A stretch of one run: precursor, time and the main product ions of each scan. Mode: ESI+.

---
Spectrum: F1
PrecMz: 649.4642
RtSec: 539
mz: [193.1204, 210.0835, 223.0939, 225.1061, 237.1081, 291.1992, 336.2159, 591.4048, 647.4847, 649.4724]
intensity: [2383, 3188, 10000, 2299, 5703, 2231, 2834, 3171, 4094, 3826]

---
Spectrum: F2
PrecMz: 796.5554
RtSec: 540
mz: [201.0359, 334.2731, 404.3096, 418.3250, 568.3320, 596.3886, 597.3738, 626.3799, 794.5109, 796.5526]
intensity: [4153, 2467, 1729, 2903, 3044, 3000, 1913, 1707, 1707, 10000]

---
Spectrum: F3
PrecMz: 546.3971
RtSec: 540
mz: [183.0672, 185.0809, 209.0860, 249.1075, 370.2599, 377.1933, 434.2471, 543.4210, 544.3803, 544.4405]
intensity: [1920, 10000, 2269, 1521, 2294, 1609, 2781, 3828, 2717, 2993]

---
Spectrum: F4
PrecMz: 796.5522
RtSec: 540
mz: [184.0743, 201.0321, 334.2707, 342.0866, 499.3577, 584.3502, 618.5016, 626.3892, 645.9512, 796.5585]
intensity: [3208, 6177, 6436, 2573, 2198, 2178, 2040, 2158, 2119, 10000]

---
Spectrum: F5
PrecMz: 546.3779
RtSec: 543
mz: [183.0689, 185.0815, 378.1808, 432.2328, 434.2477, 435.2553, 437.2089, 489.3167, 544.3572, 546.3725]
intensity: [632, 1247, 550, 775, 2737, 729, 721, 568, 983, 10000]

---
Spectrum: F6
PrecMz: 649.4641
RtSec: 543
mz: [223.0933, 229.1487, 237.1090, 309.2141, 335.2210, 568.4189, 590.4097, 591.3922, 647.4609, 649.4666]
intensity: [9229, 2062, 10000, 2312, 7358, 4065, 3923, 4014, 2583, 3132]

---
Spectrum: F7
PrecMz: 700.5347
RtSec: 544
mz: [261.2190, 263.2366, 335.2566, 337.2734, 338.2831, 339.2832, 573.3378, 597.4913, 615.4918, 616.5007]
intensity: [4595, 2345, 10000, 9419, 2135, 2169, 5547, 2175, 7124, 3953]

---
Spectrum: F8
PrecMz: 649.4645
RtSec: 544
mz: [195.0965, 207.1370, 223.0925, 237.1105, 335.2193, 337.2318, 568.4217, 590.4001, 591.4163, 647.4490]
intensity: [4980, 2307, 7568, 10000, 8477, 4932, 2085, 5376, 2693, 4268]

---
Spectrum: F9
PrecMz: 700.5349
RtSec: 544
mz: [243.2099, 263.2368, 335.2574, 337.2741, 338.2783, 351.2558, 531.4031, 597.4849, 615.4973, 616.4992]
intensity: [2240, 1783, 4270, 10000, 2252, 1791, 1791, 2559, 5781, 3547]

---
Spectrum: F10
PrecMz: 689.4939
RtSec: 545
mz: [397.2235, 447.2662, 483.3694, 505.3431, 587.3948, 601.3989, 671.4878, 686.4653, 687.4728, 689.4957]
intensity: [2195, 3220, 3286, 2338, 4480, 2338, 2065, 4006, 8115, 10000]

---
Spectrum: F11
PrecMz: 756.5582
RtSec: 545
mz: [184.0749, 277.2180, 288.1566, 290.1737, 290.2492, 362.1531, 401.3052, 595.4665, 698.4803, 753.4636]
intensity: [10000, 1956, 1924, 2305, 3259, 4260, 2512, 2639, 2544, 2003]

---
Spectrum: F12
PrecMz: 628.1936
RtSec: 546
mz: [223.0645, 225.0424, 266.1378, 285.0097, 299.0626, 355.0698, 356.0705, 357.0690, 359.0289, 361.0265]
intensity: [3291, 2881, 1423, 4280, 5396, 10000, 2479, 1459, 2778, 1407]

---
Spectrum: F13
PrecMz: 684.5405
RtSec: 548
mz: [243.2056, 259.2066, 261.2242, 335.2568, 337.2725, 447.2675, 489.3607, 597.4903, 615.4976, 616.5089]
intensity: [3535, 3569, 4023, 8315, 4495, 4109, 3906, 4395, 10000, 4495]

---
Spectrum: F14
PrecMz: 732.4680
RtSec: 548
mz: [260.1654, 306.1704, 307.1707, 324.1786, 602.3340, 620.3544, 672.4441, 673.4532, 730.4474, 732.4683]
intensity: [524, 1194, 885, 676, 497, 762, 3074, 1008, 491, 10000]

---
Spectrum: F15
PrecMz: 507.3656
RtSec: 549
mz: [245.2237, 249.1093, 273.1842, 313.2730, 415.3203, 433.3349, 441.3356, 491.3760, 505.3406, 507.3615]
intensity: [1665, 4390, 1171, 1342, 1221, 1090, 1160, 1947, 2683, 10000]

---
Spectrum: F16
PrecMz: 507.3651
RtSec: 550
mz: [185.1280, 187.1525, 189.1629, 196.1030, 207.1403, 228.1805, 229.1410, 415.3149, 433.3286, 507.3640]
intensity: [1495, 1154, 1050, 1183, 1372, 1287, 1769, 1448, 1202, 10000]

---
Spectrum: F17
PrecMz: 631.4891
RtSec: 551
mz: [221.1177, 225.0424, 248.1289, 261.1433, 266.1402, 284.1492, 293.1729, 317.2096, 477.3109, 631.4943]
intensity: [3340, 3728, 8853, 4170, 7314, 8179, 10000, 8677, 5620, 3657]

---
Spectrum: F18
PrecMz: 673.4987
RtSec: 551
mz: [217.1936, 281.2662, 321.2393, 375.2477, 503.3662, 670.4782, 670.5219, 671.4406, 671.4825, 673.4986]
intensity: [419, 364, 695, 507, 411, 404, 533, 448, 367, 10000]

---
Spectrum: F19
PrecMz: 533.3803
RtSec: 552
mz: [195.0965, 216.0995, 225.1230, 229.1432, 251.1220, 252.1269, 277.1390, 339.2870, 397.3034, 533.3845]
intensity: [1661, 1171, 903, 766, 1340, 704, 1638, 1324, 834, 10000]

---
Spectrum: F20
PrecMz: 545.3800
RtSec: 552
mz: [178.1094, 207.0994, 263.1244, 266.1272, 293.1728, 294.1762, 339.2914, 340.2940, 529.4028, 545.3766]
intensity: [456, 643, 2627, 608, 567, 496, 1772, 481, 537, 10000]

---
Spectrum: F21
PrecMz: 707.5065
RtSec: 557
mz: [211.0538, 307.1494, 323.1559, 433.2841, 451.2636, 560.3860, 575.3593, 577.3772, 605.4071, 705.5265]
intensity: [2438, 2556, 2556, 2805, 10000, 5571, 2700, 6187, 4351, 2686]

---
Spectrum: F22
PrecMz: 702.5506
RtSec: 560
mz: [245.2270, 263.2364, 337.2736, 338.2751, 339.2911, 491.3698, 599.4983, 600.5028, 617.5114, 618.5174]
intensity: [1276, 2163, 10000, 1976, 1610, 2661, 4197, 1699, 5503, 1815]

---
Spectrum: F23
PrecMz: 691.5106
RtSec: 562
mz: [311.1464, 449.2868, 463.2989, 519.3673, 549.3695, 561.3758, 673.5041, 674.5034, 689.4929, 691.5090]
intensity: [3674, 10000, 3933, 4834, 5815, 6621, 4834, 4443, 3354, 6870]

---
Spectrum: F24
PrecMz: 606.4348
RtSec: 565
mz: [217.1203, 235.1328, 258.1484, 276.1602, 322.1660, 336.1791, 364.1806, 434.2903, 494.3076, 606.4345]
intensity: [3787, 3989, 8726, 10000, 8662, 5322, 3550, 6846, 2925, 3220]

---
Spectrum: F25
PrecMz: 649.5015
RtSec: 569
mz: [177.0526, 183.1381, 251.2406, 279.2333, 280.2328, 353.2697, 507.3721, 508.3768, 647.4146, 647.4763]
intensity: [3379, 3970, 4341, 7456, 3613, 5459, 7490, 3411, 10000, 4683]

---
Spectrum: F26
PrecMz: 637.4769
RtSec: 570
mz: [223.1449, 269.1523, 311.1588, 353.2032, 363.2640, 381.2737, 423.2815, 441.2910, 465.3319, 553.4167]
intensity: [2827, 3125, 3740, 2389, 4854, 10000, 3035, 2366, 3794, 3433]

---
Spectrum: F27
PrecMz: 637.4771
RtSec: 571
mz: [223.1425, 269.1505, 363.2621, 381.2761, 423.2874, 441.2915, 465.3284, 553.4164, 577.4599, 637.4766]
intensity: [9170, 5474, 4692, 10000, 6753, 4265, 9287, 6128, 4419, 5547]

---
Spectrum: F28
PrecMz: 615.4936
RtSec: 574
mz: [184.1441, 233.2265, 255.2087, 319.2270, 321.2387, 333.2046, 335.2196, 337.2401, 599.4601, 613.4223]
intensity: [3889, 3031, 2955, 5836, 4042, 4394, 5380, 10000, 3638, 3916]

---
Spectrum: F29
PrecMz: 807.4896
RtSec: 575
mz: [299.2467, 529.1359, 745.4853, 745.6233, 746.4901, 747.4966, 748.4952, 763.4940, 764.5082, 805.4982]
intensity: [423, 402, 10000, 522, 4517, 1564, 395, 2076, 619, 1399]

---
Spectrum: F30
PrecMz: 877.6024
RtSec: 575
mz: [575.3157, 593.3279, 674.4686, 729.4562, 730.4625, 747.4598, 748.4719, 859.5877, 874.6030, 877.6141]
intensity: [2769, 5234, 2125, 2820, 2168, 10000, 4199, 1812, 1779, 6147]

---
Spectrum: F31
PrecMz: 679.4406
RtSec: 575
mz: [193.0849, 221.0808, 239.0915, 240.0954, 257.1048, 567.3126, 619.4133, 676.4622, 677.4390, 679.4402]
intensity: [1605, 3845, 10000, 1926, 3127, 2593, 3777, 1376, 3333, 9985]

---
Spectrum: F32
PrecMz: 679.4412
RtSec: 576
mz: [193.0879, 193.1286, 221.0798, 239.0916, 257.1046, 507.2962, 507.3717, 676.5049, 677.4216, 679.4365]
intensity: [2101, 1111, 2529, 10000, 3396, 1431, 2452, 1162, 3091, 9053]

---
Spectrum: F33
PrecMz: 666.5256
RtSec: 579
mz: [183.1389, 220.1342, 237.1078, 251.2411, 279.2319, 294.1303, 349.2334, 353.2708, 354.2672, 631.4842]
intensity: [3325, 2717, 4062, 3933, 6196, 10000, 2690, 3958, 2380, 5591]

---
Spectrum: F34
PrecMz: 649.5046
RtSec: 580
mz: [177.0866, 243.2105, 252.2373, 279.2332, 280.2394, 353.2658, 506.3466, 631.4947, 646.4771, 647.4822]
intensity: [2688, 1921, 2052, 7070, 2231, 6777, 1808, 2800, 5112, 10000]

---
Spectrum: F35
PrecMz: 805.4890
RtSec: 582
mz: [365.1883, 415.1737, 416.1760, 471.2383, 472.2474, 527.2981, 528.2991, 563.2283, 619.2833, 731.4236]
intensity: [1079, 10000, 3850, 3948, 1604, 6992, 1594, 1971, 1339, 1246]

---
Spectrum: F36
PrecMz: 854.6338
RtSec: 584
mz: [227.1291, 299.0594, 355.0682, 415.2238, 489.3629, 507.3682, 516.3276, 523.3561, 770.5956, 797.5226]
intensity: [5659, 5938, 6343, 9541, 10000, 5127, 5586, 6572, 4949, 6396]

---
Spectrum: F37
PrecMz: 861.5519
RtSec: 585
mz: [415.1752, 471.2356, 472.2480, 527.3006, 563.2258, 619.2917, 729.4647, 731.4601, 771.4978, 859.5826]
intensity: [10000, 9795, 2133, 7461, 2242, 2050, 5327, 4009, 1628, 2727]

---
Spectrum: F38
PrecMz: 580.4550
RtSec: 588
mz: [190.1230, 192.1391, 193.0918, 218.1169, 220.0955, 236.1277, 262.1055, 264.1236, 265.1263, 282.1366]
intensity: [4077, 7183, 1136, 2515, 1956, 2311, 2781, 10000, 1092, 1466]

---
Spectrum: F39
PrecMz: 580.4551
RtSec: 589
mz: [190.1232, 192.1385, 218.1175, 220.1327, 221.1127, 236.1267, 237.1116, 264.1234, 265.1253, 580.4525]
intensity: [2266, 2108, 2195, 1161, 695, 2468, 566, 10000, 1161, 1083]

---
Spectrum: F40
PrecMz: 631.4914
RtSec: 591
mz: [177.0882, 207.1009, 227.1238, 277.2122, 337.2740, 351.2612, 517.3976, 595.4741, 613.4838, 629.4858]
intensity: [2019, 2097, 2085, 2639, 3601, 2783, 2019, 2229, 10000, 3430]

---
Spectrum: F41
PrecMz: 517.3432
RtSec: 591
mz: [251.0473, 307.1090, 308.1135, 363.1708, 364.1715, 388.1386, 407.2412, 408.2437, 419.2378, 514.5067]
intensity: [2981, 7842, 1437, 10000, 2393, 941, 1675, 933, 2454, 780]

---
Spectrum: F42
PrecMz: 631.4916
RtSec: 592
mz: [219.2126, 227.1265, 277.2163, 301.2566, 337.2726, 385.3408, 441.3671, 613.4796, 614.4858, 631.4900]
intensity: [3635, 4006, 8232, 3315, 6143, 3250, 3467, 7695, 4275, 10000]

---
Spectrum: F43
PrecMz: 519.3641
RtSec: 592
mz: [184.0566, 251.0488, 251.0884, 307.1132, 308.1109, 363.1740, 365.1608, 407.2401, 517.3914, 519.3669]
intensity: [784, 1567, 758, 4246, 1440, 4053, 699, 3438, 733, 10000]

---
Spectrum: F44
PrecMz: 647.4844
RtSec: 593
mz: [296.1629, 331.2256, 335.2178, 339.2872, 391.2505, 504.3601, 515.3306, 516.3326, 645.4777, 647.4865]
intensity: [897, 1256, 1447, 1267, 1032, 2428, 1997, 836, 987, 10000]

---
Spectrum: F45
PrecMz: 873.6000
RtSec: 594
mz: [253.0700, 406.2327, 417.2252, 477.2418, 505.3868, 743.4713, 813.5602, 814.5745, 871.5714, 873.5903]
intensity: [1890, 1555, 1691, 1573, 2097, 2939, 2261, 1646, 2639, 10000]

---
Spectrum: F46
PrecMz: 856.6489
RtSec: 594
mz: [383.2393, 417.2157, 439.2303, 489.3535, 491.3695, 492.3751, 541.4768, 599.4973, 600.5114, 771.5947]
intensity: [4705, 1312, 1387, 2942, 10000, 3083, 1378, 3806, 2634, 2043]

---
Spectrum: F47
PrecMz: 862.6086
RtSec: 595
mz: [448.2380, 531.2921, 559.3255, 577.3393, 578.3314, 713.4549, 714.4592, 731.4737, 732.4751, 862.6129]
intensity: [1276, 1222, 1952, 4409, 2499, 1755, 1816, 10000, 5239, 3713]

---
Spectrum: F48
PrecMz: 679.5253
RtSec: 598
mz: [279.1359, 391.2596, 392.2576, 409.2726, 465.3338, 483.3513, 493.3885, 521.3942, 595.4662, 679.5219]
intensity: [837, 10000, 1296, 815, 1542, 1019, 1033, 1256, 1067, 1202]

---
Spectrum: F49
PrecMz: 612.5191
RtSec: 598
mz: [195.1252, 219.1736, 221.0730, 261.2213, 263.2392, 319.2286, 383.1433, 439.2016, 489.3612, 523.4507]
intensity: [2649, 2603, 2971, 2766, 2720, 3064, 2856, 10000, 2673, 2996]

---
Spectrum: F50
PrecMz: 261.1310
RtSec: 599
mz: [183.0931, 184.0955, 196.0894, 200.0660, 244.1133, 244.1727, 261.1329]
intensity: [861, 649, 994, 848, 1523, 994, 10000]

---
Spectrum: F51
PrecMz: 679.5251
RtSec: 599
mz: [251.1410, 335.1935, 383.2440, 391.2591, 392.2577, 409.2696, 465.3264, 521.3900, 595.4701, 679.5304]
intensity: [1814, 3486, 2118, 10000, 1790, 1654, 5483, 2161, 3005, 2583]

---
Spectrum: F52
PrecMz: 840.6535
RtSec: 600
mz: [245.2259, 263.2367, 297.0919, 383.2445, 491.3737, 492.3734, 599.4969, 600.5173, 615.4904, 771.6172]
intensity: [2496, 4021, 3066, 4473, 10000, 6582, 5947, 3535, 3384, 5327]

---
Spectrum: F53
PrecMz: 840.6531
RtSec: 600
mz: [245.2248, 383.2419, 491.3713, 492.3726, 507.3653, 599.5031, 616.4980, 675.5232, 771.6129, 772.6146]
intensity: [2349, 2925, 10000, 5205, 2603, 5596, 2476, 2433, 6289, 4880]

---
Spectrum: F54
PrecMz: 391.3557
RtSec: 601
mz: [195.1365, 205.0310, 207.0355, 225.0402, 299.0620, 321.2770, 323.2629, 349.3111, 389.2479, 391.3523]
intensity: [3726, 2959, 3315, 3123, 3589, 3315, 2905, 2959, 10000, 7427]

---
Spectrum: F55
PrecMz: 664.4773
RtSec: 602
mz: [293.2065, 380.2057, 383.2436, 396.2346, 440.2235, 491.3665, 552.3488, 553.3549, 661.4644, 664.4756]
intensity: [4827, 1724, 1705, 2208, 2544, 1584, 7495, 2405, 1724, 10000]

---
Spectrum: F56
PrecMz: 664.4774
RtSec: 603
mz: [278.1416, 290.2136, 337.2710, 380.1989, 440.2306, 491.3745, 492.3321, 552.3543, 553.3491, 664.4805]
intensity: [1760, 1063, 1119, 975, 1058, 1201, 1027, 6895, 2822, 10000]

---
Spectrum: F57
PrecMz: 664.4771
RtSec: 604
mz: [278.1371, 380.2172, 436.2641, 440.2267, 446.3293, 492.3334, 510.3398, 552.3510, 553.3558, 664.4762]
intensity: [920, 616, 1307, 1593, 533, 1359, 649, 4551, 1189, 10000]

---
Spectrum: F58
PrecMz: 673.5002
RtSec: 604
mz: [193.1184, 239.0958, 333.1671, 339.2850, 431.2825, 501.3805, 571.3971, 572.4014, 671.4927, 673.4916]
intensity: [3059, 2637, 3269, 7188, 5186, 3286, 10000, 4111, 9702, 9155]

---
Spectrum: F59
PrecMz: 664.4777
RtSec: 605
mz: [337.2762, 339.2893, 380.2068, 440.2273, 492.3364, 552.3508, 553.3503, 599.5048, 662.4952, 664.4774]
intensity: [4106, 1300, 2286, 1159, 1377, 7607, 1506, 3198, 2217, 10000]

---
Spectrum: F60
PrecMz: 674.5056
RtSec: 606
mz: [211.0578, 223.1325, 321.1697, 361.2014, 418.2705, 431.2765, 445.2906, 459.3058, 531.3652, 655.4947]
intensity: [4675, 2734, 4070, 3850, 8369, 10000, 3560, 2739, 3447, 4146]

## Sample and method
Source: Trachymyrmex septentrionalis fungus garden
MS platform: maXis
Method: C18 reversed phase, ESI, maXis Q-TOF
Extract: dichloromethane/methanol
Material: fungus garden
Data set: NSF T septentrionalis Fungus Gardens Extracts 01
